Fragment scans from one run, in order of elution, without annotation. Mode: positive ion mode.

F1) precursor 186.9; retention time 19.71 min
picco 186.9: 1000
picco 144.2: 47
picco 144.1: 68
picco 132.2: 44
picco 120.8: 23
picco 120.3: 63
picco 119.3: 44
picco 116.3: 51
picco 113.3: 33
picco 97.5: 32
picco 92.5: 53
picco 90.5: 131
picco 84.6: 77
picco 83.6: 134
picco 77.6: 69
picco 76.6: 53
picco 75.6: 45
picco 68.7: 81
picco 65.7: 80
picco 57.8: 72

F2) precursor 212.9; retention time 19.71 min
picco 212.9: 1000
picco 199.7: 41
picco 198.9: 115
picco 197.9: 430
picco 171.0: 107
picco 170.0: 323
picco 169.5: 104
picco 169.0: 627
picco 168.0: 164
picco 156.1: 63
picco 155.1: 99
picco 144.2: 79
picco 144.1: 96
picco 143.2: 79
picco 143.1: 82
picco 142.2: 68
picco 140.2: 90
picco 119.3: 66
picco 115.3: 110

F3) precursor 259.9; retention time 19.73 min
picco 260.1: 32
picco 259.9: 1000
picco 234.9: 40
picco 218.9: 40
picco 188.9: 33
picco 188.1: 20
picco 187.9: 52
picco 184.0: 27
picco 176.0: 25
picco 175.0: 192
picco 168.0: 49
picco 148.1: 39
picco 147.1: 189
picco 146.1: 348
picco 130.2: 39
picco 129.2: 26
picco 128.2: 24
picco 118.3: 36
picco 109.4: 27
picco 106.4: 31
picco 104.4: 34
picco 102.4: 37
picco 97.4: 27
picco 96.5: 59

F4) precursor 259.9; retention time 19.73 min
picco 260.3: 16
picco 259.9: 24
picco 259.9: 1000
picco 232.4: 14
picco 202.8: 25
picco 196.9: 16
picco 188.9: 28
picco 187.9: 70
picco 176.0: 40
picco 175.0: 184
picco 147.1: 111
picco 146.1: 87
picco 141.0: 24
picco 133.2: 42
picco 130.2: 30
picco 129.2: 22
picco 118.3: 50
picco 117.3: 38
picco 115.3: 22
picco 106.4: 36
picco 104.4: 45
picco 65.7: 41

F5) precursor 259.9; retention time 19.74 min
picco 259.9: 1000
picco 259.9: 41
picco 200.9: 34
picco 192.9: 47
picco 189.9: 51
picco 187.9: 78
picco 175.9: 24
picco 175.0: 243
picco 161.0: 70
picco 158.1: 72
picco 148.1: 30
picco 147.1: 539
picco 146.1: 533
picco 133.2: 44
picco 102.4: 33
picco 93.5: 89
picco 70.7: 30

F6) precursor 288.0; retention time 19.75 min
picco 288.0: 1000
picco 227.0: 94
picco 221.9: 91
picco 190.2: 55
picco 188.9: 185
picco 187.9: 917
picco 186.9: 79
picco 185.9: 87
picco 176.0: 240
picco 175.0: 603
picco 166.0: 150
picco 158.1: 114
picco 151.6: 71
picco 149.1: 106
picco 147.1: 476
picco 146.1: 457
picco 142.2: 110
picco 140.2: 165
picco 134.2: 150
picco 93.5: 150
picco 83.5: 256

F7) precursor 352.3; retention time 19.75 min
picco 208.9: 86
picco 194.9: 115
picco 193.9: 587
picco 192.9: 76
picco 192.9: 66
picco 191.8: 66
picco 166.1: 66
picco 165.1: 218
picco 159.0: 78
picco 157.0: 88
picco 150.1: 72
picco 148.1: 64
picco 136.2: 101
picco 113.4: 64
picco 108.4: 91
picco 95.5: 64
picco 94.5: 222
picco 91.5: 288
picco 89.5: 103
picco 83.5: 60
picco 81.6: 78
picco 81.6: 1000
picco 81.5: 41
picco 67.7: 60
picco 61.8: 432

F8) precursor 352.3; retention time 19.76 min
picco 352.2: 58
picco 338.2: 47
picco 239.0: 62
picco 194.9: 58
picco 194.9: 57
picco 193.9: 520
picco 191.9: 64
picco 166.1: 73
picco 165.1: 87
picco 164.1: 68
picco 158.9: 132
picco 157.1: 60
picco 156.9: 134
picco 150.1: 215
picco 136.2: 62
picco 131.2: 75
picco 122.3: 58
picco 113.4: 137
picco 108.4: 47
picco 108.3: 53
picco 95.5: 154
picco 94.5: 75
picco 91.5: 79
picco 81.6: 1000
picco 81.5: 64
picco 74.7: 75
picco 67.7: 121
picco 61.7: 53

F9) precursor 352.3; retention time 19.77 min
picco 293.0: 75
picco 221.9: 75
picco 210.8: 62
picco 209.9: 137
picco 193.9: 491
picco 181.0: 90
picco 165.1: 198
picco 164.1: 60
picco 157.0: 165
picco 151.1: 117
picco 145.2: 84
picco 137.2: 86
picco 127.3: 73
picco 123.3: 77
picco 111.4: 79
picco 109.4: 62
picco 95.5: 101
picco 94.5: 200
picco 93.5: 86
picco 91.5: 132
picco 89.5: 176
picco 83.6: 101
picco 81.6: 1000
picco 81.5: 57
picco 71.7: 84
picco 61.8: 97
picco 58.8: 62

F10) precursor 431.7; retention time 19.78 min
picco 432.1: 60
picco 430.1: 460
picco 412.9: 57
picco 322.6: 75
picco 313.0: 47
picco 273.9: 75
picco 266.8: 57
picco 232.6: 94
picco 226.7: 65
picco 226.7: 293
picco 226.7: 78
picco 225.8: 57
picco 216.1: 94
picco 213.9: 47
picco 172.0: 101
picco 159.9: 78
picco 158.9: 1000
picco 157.0: 60
picco 140.2: 86
picco 139.1: 52
picco 138.2: 114
picco 121.2: 104
picco 102.5: 49
picco 101.5: 226
picco 93.4: 47
picco 92.2: 70
picco 91.5: 974
picco 59.8: 120

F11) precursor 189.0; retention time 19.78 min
picco 189.0: 41
picco 189.0: 1000
picco 172.0: 73
picco 171.0: 384
picco 170.0: 32
picco 169.0: 110
picco 157.1: 39
picco 155.1: 42
picco 149.0: 40
picco 147.1: 38
picco 144.2: 37
picco 143.2: 54
picco 135.2: 38
picco 131.2: 38
picco 130.2: 38
picco 129.2: 36
picco 127.2: 38
picco 122.2: 40
picco 119.3: 54
picco 118.3: 52
picco 117.3: 80
picco 116.3: 81
picco 105.4: 35
picco 103.4: 35
picco 97.5: 76
picco 84.6: 40
picco 65.7: 44
picco 55.8: 45

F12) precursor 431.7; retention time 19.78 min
picco 432.1: 91
picco 432.1: 95
picco 430.1: 338
picco 429.7: 44
picco 307.1: 129
picco 302.0: 60
picco 229.4: 50
picco 227.7: 63
picco 227.0: 47
picco 226.7: 1000
picco 202.0: 107
picco 198.9: 63
picco 188.9: 91
picco 182.9: 117
picco 164.9: 54
picco 160.0: 47
picco 159.0: 729
picco 158.0: 66
picco 146.1: 104
picco 139.1: 161
picco 101.5: 215
picco 96.5: 117
picco 91.5: 590
picco 59.8: 95

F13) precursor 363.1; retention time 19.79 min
picco 363.4: 41
picco 303.0: 57
picco 275.9: 71
picco 236.9: 47
picco 226.8: 57
picco 226.7: 180
picco 161.0: 55
picco 160.1: 59
picco 159.0: 393
picco 152.1: 45
picco 139.2: 63
picco 134.2: 49
picco 119.3: 57
picco 97.5: 53
picco 91.5: 81
picco 91.5: 1000

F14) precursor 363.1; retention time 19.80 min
picco 363.4: 48
picco 363.3: 138
picco 363.3: 69
picco 232.8: 81
picco 232.0: 48
picco 231.8: 54
picco 227.7: 56
picco 226.7: 136
picco 226.4: 107
picco 221.9: 104
picco 165.9: 69
picco 159.6: 63
picco 159.0: 286
picco 91.5: 1000
picco 89.6: 73
picco 63.7: 56

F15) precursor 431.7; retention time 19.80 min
picco 432.1: 57
picco 431.6: 71
picco 430.1: 60
picco 430.1: 95
picco 430.1: 98
picco 407.2: 84
picco 402.8: 60
picco 294.8: 98
picco 258.6: 71
picco 228.7: 84
picco 226.7: 565
picco 209.8: 117
picco 195.9: 149
picco 182.0: 68
picco 178.0: 76
picco 163.0: 98
picco 160.9: 103
picco 159.9: 114
picco 159.0: 611
picco 157.0: 60
picco 156.9: 179
picco 146.1: 117
picco 139.1: 109
picco 131.2: 68
picco 115.3: 109
picco 93.5: 103
picco 91.5: 1000
picco 81.6: 101

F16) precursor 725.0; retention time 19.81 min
picco 582.7: 562
picco 581.6: 484
picco 580.6: 1000
picco 579.6: 225
picco 578.6: 911
picco 552.1: 151
picco 391.7: 202
picco 377.2: 155
picco 282.7: 147
picco 263.7: 151
picco 263.0: 159
picco 246.8: 155
picco 226.7: 275
picco 216.7: 151
picco 184.8: 159
picco 174.9: 163
picco 172.0: 163
picco 126.3: 136
picco 99.4: 132
picco 96.5: 198
picco 95.5: 388
picco 91.5: 155
picco 85.6: 283
picco 83.6: 504
picco 81.6: 159
picco 71.7: 221
picco 57.8: 178
picco 55.8: 360

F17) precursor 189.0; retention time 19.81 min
picco 189.0: 1000
picco 173.0: 44
picco 172.0: 32
picco 171.0: 305
picco 170.0: 42
picco 170.0: 45
picco 169.0: 98
picco 148.1: 42
picco 145.2: 86
picco 144.2: 39
picco 141.2: 47
picco 140.1: 60
picco 129.2: 40
picco 120.3: 48
picco 119.3: 53
picco 118.3: 133
picco 117.3: 39
picco 117.3: 66
picco 107.4: 39
picco 106.4: 77
picco 105.4: 56
picco 104.4: 42
picco 93.5: 36
picco 91.5: 67
picco 83.6: 58
picco 81.5: 61
picco 80.6: 51
picco 55.8: 93

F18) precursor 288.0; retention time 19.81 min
picco 288.0: 102
picco 288.0: 1000
picco 216.9: 72
picco 206.9: 85
picco 189.9: 66
picco 187.9: 176
picco 186.9: 201
picco 176.0: 141
picco 175.0: 441
picco 148.2: 39
picco 147.1: 207
picco 146.1: 477
picco 145.1: 74
picco 141.1: 94
picco 133.2: 88
picco 124.2: 91
picco 121.2: 99
picco 119.3: 88
picco 118.3: 47
picco 104.4: 77
picco 95.5: 74
picco 91.5: 83

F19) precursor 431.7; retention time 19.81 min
picco 432.1: 74
picco 431.6: 123
picco 430.1: 316
picco 371.5: 55
picco 371.4: 74
picco 361.3: 77
picco 311.0: 81
picco 247.9: 94
picco 227.7: 123
picco 226.7: 710
picco 199.9: 90
picco 197.9: 106
picco 185.9: 106
picco 184.9: 87
picco 178.9: 94
picco 175.0: 81
picco 174.0: 97
picco 160.9: 90
picco 159.0: 707
picco 157.0: 161
picco 140.1: 119
picco 139.1: 145
picco 133.2: 129
picco 121.3: 97
picco 121.2: 81
picco 101.5: 158
picco 91.5: 1000
picco 69.7: 81

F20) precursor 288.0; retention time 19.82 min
picco 288.0: 1000
picco 220.7: 65
picco 188.9: 75
picco 188.6: 55
picco 187.9: 186
picco 186.9: 36
picco 175.0: 243
picco 174.0: 53
picco 170.0: 34
picco 158.1: 43
picco 148.1: 128
picco 147.1: 188
picco 146.1: 130
picco 143.2: 113
picco 132.2: 82
picco 130.2: 94
picco 129.2: 53
picco 117.3: 60
picco 102.4: 87
picco 97.5: 67
picco 91.5: 113
picco 83.5: 55

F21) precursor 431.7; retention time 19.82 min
picco 432.1: 101
picco 430.1: 183
picco 302.9: 77
picco 226.7: 224
picco 177.1: 81
picco 162.0: 56
picco 158.9: 1000
picco 157.0: 127
picco 143.0: 44
picco 139.1: 87
picco 121.2: 91
picco 109.4: 79
picco 102.5: 87
picco 101.5: 44
picco 91.5: 889
picco 79.6: 73

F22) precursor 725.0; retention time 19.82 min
picco 657.1: 90
picco 582.7: 196
picco 581.6: 331
picco 580.6: 1000
picco 579.6: 347
picco 578.6: 278
picco 320.9: 90
picco 282.1: 104
picco 265.0: 133
picco 242.7: 73
picco 226.7: 100
picco 222.7: 86
picco 219.8: 69
picco 171.0: 143
picco 169.1: 76
picco 159.0: 98
picco 137.3: 129
picco 97.5: 176
picco 97.4: 84
picco 95.5: 249
picco 85.6: 96
picco 83.6: 251
picco 81.6: 265
picco 79.6: 112
picco 71.7: 127
picco 67.7: 86
picco 62.8: 73
picco 55.8: 173

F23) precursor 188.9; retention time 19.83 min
picco 189.0: 1000
picco 188.8: 25
picco 174.0: 38
picco 173.0: 24
picco 172.0: 30
picco 171.0: 377
picco 169.0: 20
picco 160.1: 77
picco 145.1: 24
picco 144.2: 29
picco 143.2: 65
picco 120.3: 37
picco 118.3: 55
picco 117.3: 62
picco 116.3: 105
picco 115.3: 59
picco 97.5: 112
picco 92.5: 42
picco 91.5: 32
picco 89.5: 36
picco 86.6: 54
picco 83.6: 38
picco 80.6: 46
picco 79.6: 35
picco 73.6: 39
picco 71.7: 33
picco 55.8: 36

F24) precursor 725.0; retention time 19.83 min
picco 583.7: 151
picco 582.7: 436
picco 581.6: 178
picco 580.6: 1000
picco 579.6: 131
picco 578.6: 209
picco 458.1: 76
picco 313.2: 73
picco 310.2: 76
picco 265.0: 135
picco 246.6: 91
picco 239.0: 76
picco 226.7: 233
picco 141.1: 80
picco 139.3: 98
picco 133.2: 96
picco 121.3: 84
picco 95.5: 238
picco 91.5: 109
picco 85.6: 100
picco 83.6: 82
picco 83.5: 102
picco 81.6: 89
picco 81.5: 96
picco 71.7: 111
picco 69.7: 104
picco 57.8: 369
picco 55.8: 87

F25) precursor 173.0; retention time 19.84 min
picco 173.0: 1000
picco 156.1: 16
picco 145.2: 24
picco 144.1: 21
picco 137.2: 26
picco 132.2: 24
picco 130.2: 19
picco 130.2: 25
picco 121.3: 33
picco 109.4: 171
picco 106.4: 24
picco 104.4: 45
picco 104.4: 27
picco 103.4: 22
picco 102.4: 23
picco 95.5: 34
picco 87.6: 21
picco 77.6: 27
picco 67.7: 102
picco 55.8: 17

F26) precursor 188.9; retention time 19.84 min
picco 189.0: 1000
picco 172.0: 52
picco 171.0: 474
picco 169.5: 48
picco 169.0: 170
picco 168.0: 80
picco 159.0: 57
picco 154.1: 178
picco 144.2: 151
picco 143.2: 80
picco 142.2: 69
picco 132.2: 111
picco 132.1: 59
picco 127.2: 57
picco 125.3: 63
picco 118.3: 292
picco 117.3: 90
picco 117.3: 82
picco 106.4: 52
picco 105.4: 48
picco 97.5: 69
picco 92.5: 52
picco 91.5: 245
picco 89.5: 172
picco 86.6: 128
picco 77.6: 80
picco 55.8: 94

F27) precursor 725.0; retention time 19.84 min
picco 583.7: 95
picco 582.7: 287
picco 581.6: 367
picco 580.6: 1000
picco 579.6: 103
picco 578.6: 359
picco 389.7: 95
picco 282.1: 167
picco 280.0: 95
picco 272.0: 103
picco 197.9: 97
picco 174.8: 144
picco 157.0: 118
picco 135.3: 177
picco 133.1: 87
picco 129.1: 105
picco 98.5: 85
picco 95.5: 187
picco 91.5: 354
picco 83.6: 85
picco 81.6: 195
picco 71.7: 187
picco 69.7: 238
picco 67.7: 90
picco 62.8: 103
picco 57.8: 218
picco 57.8: 92
picco 55.8: 254

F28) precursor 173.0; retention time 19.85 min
picco 173.0: 1000
picco 173.0: 13
picco 172.9: 14
picco 171.5: 17
picco 158.1: 19
picco 155.1: 18
picco 144.1: 59
picco 143.1: 18
picco 137.2: 21
picco 130.2: 32
picco 117.3: 18
picco 116.3: 27
picco 109.4: 109
picco 106.4: 18
picco 103.4: 23
picco 95.5: 19
picco 95.5: 19
picco 91.5: 17
picco 89.5: 22
picco 69.7: 18
picco 67.7: 51
picco 65.7: 16
picco 55.8: 34

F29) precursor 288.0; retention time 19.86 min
picco 288.0: 1000
picco 274.9: 82
picco 210.8: 57
picco 202.9: 47
picco 201.9: 64
picco 200.9: 51
picco 187.9: 111
picco 175.0: 509
picco 174.0: 72
picco 160.1: 78
picco 157.1: 78
picco 147.1: 218
picco 146.1: 53
picco 142.2: 62
picco 131.2: 92
picco 130.2: 86
picco 118.3: 49
picco 118.0: 31
picco 117.3: 33
picco 105.4: 57
picco 93.5: 72
picco 93.5: 72
picco 92.5: 41
picco 91.5: 60
picco 83.6: 78
picco 83.5: 43
picco 69.7: 84

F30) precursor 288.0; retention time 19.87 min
picco 288.0: 77
picco 288.0: 1000
picco 187.9: 147
picco 186.9: 150
picco 185.9: 93
picco 175.0: 828
picco 160.0: 80
picco 148.2: 54
picco 148.1: 64
picco 147.1: 224
picco 146.1: 316
picco 132.2: 125
picco 93.5: 134
picco 63.7: 105

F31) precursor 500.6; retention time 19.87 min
picco 499.0: 51
picco 454.3: 42
picco 386.6: 67
picco 340.0: 51
picco 293.7: 48
picco 233.0: 79
picco 227.7: 75
picco 226.7: 1000
picco 224.7: 59
picco 216.9: 77
picco 177.0: 101
picco 161.1: 97
picco 159.0: 176
picco 145.0: 65
picco 105.4: 95
picco 91.5: 683
picco 89.6: 129
picco 71.7: 73

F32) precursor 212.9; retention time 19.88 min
picco 213.0: 35
picco 212.9: 38
picco 212.9: 1000
picco 197.9: 244
picco 171.0: 99
picco 170.0: 157
picco 169.0: 334
picco 158.0: 28
picco 149.2: 28
picco 144.2: 42
picco 119.3: 49
picco 93.5: 83
picco 84.5: 56

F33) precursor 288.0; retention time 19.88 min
picco 288.0: 1000
picco 187.9: 75
picco 184.8: 73
picco 183.9: 66
picco 175.0: 347
picco 147.1: 507
picco 146.1: 305
picco 142.2: 77
picco 132.2: 54
picco 119.3: 77
picco 104.4: 171
picco 83.5: 108

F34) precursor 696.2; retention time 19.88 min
picco 696.1: 128
picco 553.1: 191
picco 552.0: 1000
picco 379.5: 83
picco 367.0: 97
picco 363.3: 125
picco 363.0: 97
picco 353.0: 77
picco 293.8: 83
picco 292.7: 94
picco 285.0: 94
picco 283.7: 128
picco 209.8: 160
picco 159.0: 120
picco 158.9: 325
picco 157.0: 83
picco 155.0: 125
picco 123.3: 103
picco 116.4: 103
picco 107.4: 105
picco 95.5: 165
picco 93.5: 145
picco 91.5: 128
picco 87.6: 77
picco 81.5: 154
picco 69.7: 114
picco 67.7: 219
picco 57.8: 276

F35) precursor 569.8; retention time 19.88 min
picco 569.5: 63
picco 522.2: 58
picco 510.2: 53
picco 464.5: 46
picco 434.1: 111
picco 395.4: 58
picco 362.5: 51
picco 327.9: 63
picco 303.0: 77
picco 265.9: 51
picco 253.9: 94
picco 227.7: 116
picco 226.7: 1000
picco 226.6: 43
picco 224.7: 176
picco 224.6: 60
picco 223.8: 51
picco 174.0: 121
picco 160.0: 94
picco 159.0: 476
picco 150.1: 56
picco 144.2: 70
picco 112.4: 56
picco 100.5: 68
picco 98.5: 150
picco 96.5: 138
picco 91.5: 551
picco 84.6: 80

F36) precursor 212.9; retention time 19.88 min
picco 212.9: 52
picco 212.9: 1000
picco 198.9: 48
picco 198.9: 30
picco 197.9: 350
picco 184.9: 52
picco 170.0: 272
picco 169.0: 566
picco 155.1: 78
picco 144.1: 37
picco 143.0: 49
picco 141.2: 30
picco 130.2: 55
picco 121.3: 40
picco 116.3: 54
picco 115.8: 76
picco 95.5: 39
picco 93.5: 66
picco 81.5: 150
picco 57.8: 48
picco 57.8: 63

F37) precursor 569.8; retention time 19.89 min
picco 568.0: 72
picco 566.4: 52
picco 553.0: 126
picco 538.8: 64
picco 527.5: 55
picco 381.2: 60
picco 363.1: 74
picco 294.8: 48
picco 244.7: 79
picco 227.7: 62
picco 226.7: 1000
picco 174.0: 48
picco 164.9: 48
picco 164.8: 88
picco 160.1: 50
picco 158.9: 284
picco 156.1: 72
picco 144.2: 103
picco 134.2: 93
picco 132.2: 93
picco 100.5: 64
picco 99.5: 88
picco 98.5: 67
picco 91.5: 616
picco 88.6: 100
picco 83.5: 95
picco 72.7: 98
picco 70.7: 88

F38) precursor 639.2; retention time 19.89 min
picco 639.2: 47
picco 638.9: 84
picco 637.4: 49
picco 570.3: 47
picco 506.1: 45
picco 367.0: 79
picco 365.4: 67
picco 324.2: 57
picco 305.1: 92
picco 292.7: 72
picco 284.7: 72
picco 269.0: 42
picco 228.8: 52
picco 226.7: 1000
picco 224.7: 124
picco 200.8: 52
picco 200.7: 82
picco 174.8: 52
picco 164.0: 156
picco 159.0: 247
picco 157.0: 87
picco 91.5: 557

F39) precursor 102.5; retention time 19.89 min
picco 102.5: 1000
picco 83.1: 43
picco 74.7: 171
picco 72.7: 54
picco 61.8: 65
picco 60.8: 84
picco 60.8: 103
picco 59.8: 66
picco 59.8: 332
picco 58.8: 251
picco 55.3: 59

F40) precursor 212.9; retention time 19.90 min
picco 212.9: 74
picco 212.9: 1000
picco 198.9: 62
picco 197.9: 248
picco 171.1: 72
picco 171.0: 107
picco 170.0: 190
picco 169.9: 32
picco 169.1: 39
picco 169.0: 410
picco 156.1: 81
picco 156.1: 83
picco 144.2: 65
picco 144.1: 157
picco 142.2: 164
picco 129.3: 74
picco 93.5: 118
picco 81.5: 123

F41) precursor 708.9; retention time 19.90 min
picco 706.8: 89
picco 566.3: 93
picco 564.2: 68
picco 532.5: 91
picco 503.1: 56
picco 503.0: 79
picco 498.6: 77
picco 481.3: 68
picco 449.9: 63
picco 390.7: 75
picco 377.6: 56
picco 363.1: 93
picco 361.1: 70
picco 355.0: 58
picco 325.2: 91
picco 294.7: 82
picco 293.7: 56
picco 292.7: 143
picco 232.6: 72
picco 226.7: 626
picco 224.7: 68
picco 158.9: 201
picco 157.0: 91
picco 155.0: 77
picco 133.2: 100
picco 107.3: 150
picco 91.5: 1000
picco 67.7: 61

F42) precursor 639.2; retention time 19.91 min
picco 638.9: 49
picco 638.9: 49
picco 637.7: 41
picco 637.0: 103
picco 525.4: 49
picco 474.7: 47
picco 422.9: 75
picco 363.1: 61
picco 354.3: 53
picco 307.1: 57
picco 306.0: 55
picco 305.0: 43
picco 298.1: 45
picco 293.8: 51
picco 292.7: 75
picco 228.9: 91
picco 227.7: 53
picco 226.7: 1000
picco 224.7: 120
picco 170.9: 41
picco 160.0: 53
picco 158.9: 237
picco 129.1: 63
picco 99.4: 47
picco 97.5: 114
picco 91.5: 548

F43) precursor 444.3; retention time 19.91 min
picco 444.3: 1000
picco 444.2: 73
picco 371.4: 168
picco 298.0: 80
picco 216.7: 88
picco 176.0: 107
picco 157.0: 99
picco 133.2: 88
picco 84.6: 95
picco 70.7: 99

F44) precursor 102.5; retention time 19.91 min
picco 102.5: 1000
picco 86.6: 66
picco 75.7: 94
picco 74.7: 491
picco 73.7: 96
picco 72.7: 122
picco 60.8: 113
picco 59.8: 428
picco 59.8: 26
picco 58.8: 366

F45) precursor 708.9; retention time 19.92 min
picco 708.6: 46
picco 706.6: 55
picco 567.3: 73
picco 566.3: 68
picco 363.1: 108
picco 294.8: 53
picco 292.7: 86
picco 276.7: 62
picco 250.9: 55
picco 244.7: 66
picco 234.6: 42
picco 226.7: 1000
picco 225.7: 46
picco 200.8: 62
picco 196.9: 79
picco 194.8: 57
picco 188.9: 73
picco 184.8: 66
picco 159.0: 59
picco 157.0: 220
picco 149.2: 55
picco 135.1: 66
picco 126.3: 79
picco 99.4: 90
picco 93.4: 70
picco 91.5: 626
picco 70.7: 83

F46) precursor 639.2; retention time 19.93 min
picco 639.5: 49
picco 637.4: 75
picco 497.1: 79
picco 470.5: 54
picco 326.8: 58
picco 296.8: 96
picco 293.8: 51
picco 292.7: 96
picco 262.9: 54
picco 243.7: 84
picco 242.7: 56
picco 239.9: 89
picco 226.7: 646
picco 224.7: 51
picco 176.0: 42
picco 158.9: 340
picco 157.1: 70
picco 157.0: 77
picco 153.1: 56
picco 95.5: 110
picco 91.5: 1000
picco 81.6: 63

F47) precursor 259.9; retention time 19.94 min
picco 260.0: 56
picco 259.9: 39
picco 259.9: 1000
picco 193.9: 37
picco 187.9: 314
picco 176.0: 61
picco 175.0: 184
picco 174.0: 56
picco 158.1: 47
picco 147.1: 287
picco 146.1: 516
picco 133.2: 53
picco 132.2: 39
picco 130.2: 116
picco 129.2: 50
picco 119.3: 78
picco 118.3: 30
picco 117.3: 64
picco 115.3: 44
picco 105.4: 43
picco 104.4: 84

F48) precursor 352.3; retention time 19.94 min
picco 226.8: 76
picco 216.7: 92
picco 209.9: 98
picco 193.9: 408
picco 191.9: 150
picco 189.9: 62
picco 180.9: 64
picco 178.0: 90
picco 169.5: 82
picco 165.1: 182
picco 165.0: 82
picco 159.0: 68
picco 158.1: 66
picco 150.1: 364
picco 141.2: 74
picco 136.2: 78
picco 127.3: 72
picco 123.3: 92
picco 123.3: 66
picco 122.3: 114
picco 121.3: 66
picco 111.4: 68
picco 108.3: 98
picco 94.5: 216
picco 91.5: 76
picco 81.6: 1000
picco 81.5: 238
picco 75.6: 88

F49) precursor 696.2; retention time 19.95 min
picco 696.1: 78
picco 694.2: 105
picco 662.3: 99
picco 597.8: 114
picco 554.1: 180
picco 553.1: 635
picco 552.0: 1000
picco 420.9: 81
picco 418.8: 102
picco 349.3: 123
picco 292.7: 147
picco 280.0: 99
picco 265.0: 138
picco 252.7: 84
picco 238.0: 284
picco 237.0: 102
picco 232.6: 129
picco 226.7: 311
picco 212.9: 99
picco 165.1: 78
picco 157.0: 168
picco 123.3: 96
picco 109.4: 87
picco 95.5: 141
picco 81.6: 183
picco 71.7: 96
picco 57.8: 159
picco 55.8: 225

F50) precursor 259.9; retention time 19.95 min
picco 259.9: 1000
picco 201.9: 25
picco 187.9: 55
picco 179.0: 22
picco 175.0: 142
picco 174.0: 40
picco 160.1: 20
picco 158.1: 56
picco 156.1: 27
picco 153.1: 31
picco 148.1: 25
picco 147.1: 135
picco 146.1: 243
picco 141.0: 15
picco 133.2: 33
picco 132.3: 16
picco 131.2: 33
picco 130.2: 21
picco 129.2: 58
picco 128.2: 25
picco 119.3: 21
picco 118.3: 32
picco 107.4: 24
picco 106.4: 20
picco 104.4: 14
picco 93.5: 36
picco 71.7: 31
picco 55.8: 29

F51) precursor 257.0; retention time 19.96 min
picco 257.0: 81
picco 256.9: 43
picco 201.0: 49
picco 186.9: 43
picco 185.9: 54
picco 154.1: 41
picco 125.3: 76
picco 103.5: 252
picco 99.5: 52
picco 90.5: 52
picco 89.6: 269
picco 87.6: 86
picco 86.6: 75
picco 85.6: 253
picco 83.6: 180
picco 83.6: 138
picco 81.6: 89
picco 75.7: 68
picco 71.7: 274
picco 69.7: 114
picco 67.7: 51
picco 57.8: 1000

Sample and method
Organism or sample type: Pseudomonas aeruginosa
Instrument: timsTOF Pro
Strain: isolate MHH16050
Medium: LB medium
Material: bacterial cell pellet
Time: grown to OD600 about 2
Method: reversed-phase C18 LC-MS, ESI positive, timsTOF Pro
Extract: methanol
Data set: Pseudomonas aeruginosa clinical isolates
